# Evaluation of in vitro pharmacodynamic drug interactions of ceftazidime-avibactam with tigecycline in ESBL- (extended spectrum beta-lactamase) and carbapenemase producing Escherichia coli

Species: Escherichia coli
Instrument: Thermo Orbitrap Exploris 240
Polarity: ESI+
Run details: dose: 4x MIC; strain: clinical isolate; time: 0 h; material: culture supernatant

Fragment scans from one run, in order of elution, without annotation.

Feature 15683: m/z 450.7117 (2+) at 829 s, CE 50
115.466:171; 118.465:165; 228.405:999; 228.436:422; 489.771:183; 516.884:171.

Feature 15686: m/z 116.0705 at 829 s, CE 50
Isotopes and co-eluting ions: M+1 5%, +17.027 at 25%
70.065:999; 116.071:224.

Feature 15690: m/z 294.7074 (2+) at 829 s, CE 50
69.070:46; 72.081:999; 74.060:56; 84.045:31; 84.081:742; 86.096:522; 101.108:36; 129.102:607; 130.087:59; 147.113:77; 185.165:61; 228.411:45; 230.151:74; 275.208:30; 376.258:43.

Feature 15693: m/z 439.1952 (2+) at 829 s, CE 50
106.031:96; 124.039:607; 125.838:87; 129.102:141; 130.063:83; 143.082:112; 150.755:98; 171.075:89; 228.407:999; 228.439:297; 337.816:104; 344.534:101; 348.008:85; 632.651:80; 673.328:206.

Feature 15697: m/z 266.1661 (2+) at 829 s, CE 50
70.065:189; 70.079:44; 71.853:44; 73.508:42; 84.081:999; 84.521:45; 110.071:328; 129.102:51; 137.624:43; 141.065:51; 160.911:42; 175.119:62; 228.399:153; 228.430:289; 235.513:43; 288.204:56; 290.148:103; 292.694:52; 297.314:46; 403.232:119.

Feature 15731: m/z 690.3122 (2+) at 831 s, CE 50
143.082:154; 146.330:102; 171.077:214; 187.108:253; 228.395:289; 228.427:999; 294.309:119; 357.177:171; 372.516:105; 437.540:121; 454.233:122; 614.515:131; 1370.781:133.

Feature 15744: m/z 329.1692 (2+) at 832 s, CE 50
70.065:364; 75.368:132; 80.632:173; 83.883:134; 84.044:999; 84.081:571; 101.391:158; 129.102:340; 142.198:149; 228.402:277; 228.432:339; 385.427:173; 417.258:213.

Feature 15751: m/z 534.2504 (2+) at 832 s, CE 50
112.610:40; 127.087:66; 201.404:44; 228.418:999; 228.444:55; 231.210:45; 586.878:43; 819.845:48.

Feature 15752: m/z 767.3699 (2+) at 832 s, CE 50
156.080:208; 228.400:477; 228.430:999; 230.006:213; 376.498:244; 453.595:222; 1069.467:242.

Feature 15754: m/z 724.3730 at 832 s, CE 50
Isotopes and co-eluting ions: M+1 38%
104.914:165; 112.087:181; 127.087:183; 138.947:186; 169.110:215; 244.129:200; 421.344:167; 500.874:160; 511.253:210; 707.346:194; 724.367:999.

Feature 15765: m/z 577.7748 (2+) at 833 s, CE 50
134.240:55; 143.082:61; 145.768:55; 147.113:56; 171.076:87; 217.149:55; 228.082:76; 228.417:999; 279.163:56; 399.385:62; 433.148:57; 458.131:67; 609.091:59.

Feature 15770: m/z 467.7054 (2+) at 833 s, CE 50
112.087:170; 115.087:148; 124.040:999; 228.401:465; 228.432:342; 730.352:305.

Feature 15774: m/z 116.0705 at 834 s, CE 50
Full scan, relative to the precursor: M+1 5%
70.065:999; 116.071:226.

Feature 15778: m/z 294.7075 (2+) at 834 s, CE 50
72.081:959; 84.081:999; 86.096:535; 98.560:88; 119.283:87; 129.102:675; 185.615:83; 228.401:599; 228.433:700.

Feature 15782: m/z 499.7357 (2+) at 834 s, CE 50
127.086:205; 160.759:213; 228.398:360; 228.430:999; 276.167:344; 473.253:300; 506.917:214.

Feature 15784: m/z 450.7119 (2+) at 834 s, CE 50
117.567:71; 131.949:67; 177.209:85; 225.144:69; 228.418:999; 278.688:81; 340.686:77; 376.009:66.

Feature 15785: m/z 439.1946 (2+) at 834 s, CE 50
124.040:284; 159.656:240; 163.708:250; 201.824:288; 228.400:792; 228.432:999; 243.257:236; 295.155:256; 297.731:243; 574.045:276; 673.326:278.

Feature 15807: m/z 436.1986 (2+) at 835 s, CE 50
94.640:196; 187.108:516; 228.376:186; 228.420:999; 330.292:189; 344.669:209; 534.422:265; 685.291:336; 861.760:206.

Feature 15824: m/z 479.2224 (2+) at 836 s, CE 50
102.055:246; 192.451:301; 228.403:999; 228.442:487; 228.458:468; 228.504:236; 714.330:327.

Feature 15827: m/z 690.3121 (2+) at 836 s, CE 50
143.082:398; 155.081:116; 171.076:249; 187.107:999; 228.429:463; 291.423:108; 312.129:130; 357.178:245; 448.197:180; 454.230:420; 524.230:142; 581.423:115; 628.270:247; 798.341:265; 811.960:102; 895.389:109; 926.410:216; 954.684:105; 1138.525:132; 1184.055:108; 1251.586:139.

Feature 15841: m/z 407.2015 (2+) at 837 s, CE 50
86.060:493; 89.793:232; 125.184:229; 177.668:237; 181.358:244; 228.403:999; 228.435:783; 293.858:248; 313.832:251; 407.204:526; 412.598:281.

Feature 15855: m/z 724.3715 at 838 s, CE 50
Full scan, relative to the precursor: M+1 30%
112.087:397; 112.888:134; 127.087:194; 159.947:132; 169.108:251; 210.762:137; 244.129:284; 431.871:158; 478.496:137; 511.250:250; 596.307:148; 707.343:140; 724.369:999.

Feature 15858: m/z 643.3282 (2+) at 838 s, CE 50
152.962:86; 207.941:89; 228.417:999; 308.706:103; 323.358:87; 441.970:99; 643.337:170; 702.757:100.

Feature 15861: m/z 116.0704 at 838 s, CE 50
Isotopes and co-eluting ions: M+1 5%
70.065:999; 116.071:213.

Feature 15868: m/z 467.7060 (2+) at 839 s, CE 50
113.654:204; 122.724:196; 124.039:977; 147.834:184; 150.603:173; 228.402:999; 228.434:699; 730.348:421; 733.008:239.

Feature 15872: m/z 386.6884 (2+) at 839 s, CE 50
84.080:197; 86.060:170; 96.081:210; 100.972:176; 190.652:146; 199.590:163; 225.213:174; 228.409:999; 228.440:299.

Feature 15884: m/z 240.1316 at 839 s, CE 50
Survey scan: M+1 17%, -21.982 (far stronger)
84.081:999; 92.021:531; 112.037:609; 195.013:600; 240.133:697.

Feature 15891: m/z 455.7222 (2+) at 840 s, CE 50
134.640:166; 142.348:170; 179.428:199; 228.418:999; 228.475:211; 228.583:179; 296.339:181; 583.395:185; 639.307:297; 667.323:241.

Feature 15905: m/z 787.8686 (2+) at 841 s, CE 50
228.400:999; 228.433:891; 397.118:248; 591.761:303; 787.879:316; 1396.742:268.

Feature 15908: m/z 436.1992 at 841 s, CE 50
54.022:251; 59.248:217; 70.065:999; 86.060:387; 114.529:231; 228.415:582.

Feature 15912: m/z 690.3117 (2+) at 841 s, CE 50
171.077:399; 177.475:250; 179.104:214; 187.108:999; 228.407:434; 228.433:390; 244.132:214; 280.742:232; 334.134:241; 439.199:242; 454.235:506; 588.076:232; 624.299:371; 628.266:492; 697.665:235; 798.346:493; 813.059:236; 1081.506:272; 1138.517:295.

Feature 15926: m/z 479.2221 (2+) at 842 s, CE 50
113.005:216; 159.078:219; 162.077:231; 228.402:999; 228.435:917; 285.710:222.

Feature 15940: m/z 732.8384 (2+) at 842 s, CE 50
228.418:999; 433.633:134; 546.753:116; 662.124:111; 1086.518:178.

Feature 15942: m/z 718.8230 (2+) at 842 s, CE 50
171.077:194; 228.404:999; 228.436:684; 269.150:142; 396.723:129; 561.775:139; 1009.490:148; 1304.581:149.

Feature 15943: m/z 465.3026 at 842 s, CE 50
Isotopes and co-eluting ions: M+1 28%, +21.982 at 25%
52.529:151; 57.229:141; 63.849:164; 70.065:397; 97.702:141; 109.322:175; 121.734:160; 131.568:150; 136.020:171; 193.552:175; 228.410:999; 252.614:161.

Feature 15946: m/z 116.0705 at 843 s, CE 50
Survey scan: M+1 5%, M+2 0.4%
70.065:999; 116.070:218.

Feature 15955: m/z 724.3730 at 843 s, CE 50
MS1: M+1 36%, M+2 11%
86.060:126; 112.087:333; 116.104:101; 127.087:231; 147.076:104; 155.081:145; 169.109:235; 197.105:129; 244.128:161; 301.152:144; 511.253:169; 707.353:285; 724.369:999.

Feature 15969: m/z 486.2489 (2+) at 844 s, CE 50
104.558:360; 124.317:358; 129.102:875; 173.056:592; 228.404:999; 228.435:807; 331.209:456; 446.238:579; 588.174:344; 605.586:382.

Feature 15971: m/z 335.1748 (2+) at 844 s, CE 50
74.671:303; 84.044:506; 86.060:595; 95.060:344; 112.087:305; 114.069:262; 115.086:598; 189.087:402; 228.411:999; 496.955:319; 517.869:313.

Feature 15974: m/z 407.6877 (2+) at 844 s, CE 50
86.060:116; 89.738:92; 146.306:92; 155.392:77; 166.383:86; 228.411:999.
